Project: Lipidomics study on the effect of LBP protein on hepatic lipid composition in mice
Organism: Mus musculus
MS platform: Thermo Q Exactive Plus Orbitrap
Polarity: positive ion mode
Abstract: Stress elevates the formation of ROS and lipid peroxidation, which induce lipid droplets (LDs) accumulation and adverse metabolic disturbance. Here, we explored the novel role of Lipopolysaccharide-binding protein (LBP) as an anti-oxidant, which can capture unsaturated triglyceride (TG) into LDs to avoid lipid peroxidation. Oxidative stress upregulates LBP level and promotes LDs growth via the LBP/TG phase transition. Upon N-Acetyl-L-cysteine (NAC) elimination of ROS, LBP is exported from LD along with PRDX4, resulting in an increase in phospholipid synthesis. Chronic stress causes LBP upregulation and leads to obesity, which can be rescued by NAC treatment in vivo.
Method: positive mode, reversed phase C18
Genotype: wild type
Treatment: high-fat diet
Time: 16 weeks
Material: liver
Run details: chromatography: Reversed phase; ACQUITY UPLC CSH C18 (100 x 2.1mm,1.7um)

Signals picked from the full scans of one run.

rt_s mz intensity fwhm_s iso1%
693 615.4990 1.5e7 7 39
693 610.5440 9.8e6 7 40
693 631.4733 3.2e6 7 40
696 814.6360 3.5e6 7 55
697 641.5148 2.0e7 7 44
697 636.5600 1.4e7 7 43
697 657.4891 4.3e6 7 43
697 664.5918 2.2e6 7 41
701 746.5736 2.5e6 7 46
716 773.6579 2.1e6 8 50
726 480.5164 3.2e6 7 36
732 758.2260 8.2e6 7 75
744 591.4992 1.5e6 7 38
746 813.6886 9.1e6 8 53
746 835.6706 2.3e6 8 51
748 667.5310 2.8e6 7 49
748 662.5757 1.8e6 7 46
748 577.5218 1.1e6 7 44
750 787.6725 3.7e7 7 51
750 617.5148 1.6e7 7 41
750 809.6545 1.1e7 7 52
750 612.5596 8.7e6 7 45
750 633.4891 3.2e6 7 46
750 640.5906 1.4e6 6 44
750 877.6426 1.2e6 7 56
750 1212.0399 1.1e6 5 69
752 666.6073 1.9e6 7 45
752 339.2908 1.7e6 9 27
752 603.5377 1.2e6 7 43
754 643.5304 2.0e7 7 44
754 638.5753 1.3e7 7 43
754 659.5047 4.0e6 7 43
769 463.4507 1.9e6 7 31
783 801.6889 3.9e6 7 51
787 832.2449 5.9e6 7 82
787 859.2557 1.7e6 7 78
789 771.6149 1.1e6 14 52
789 766.6597 9.7e5 12 50
798 508.5479 7.4e6 7 37
798 609.6693 1.6e6 6 46
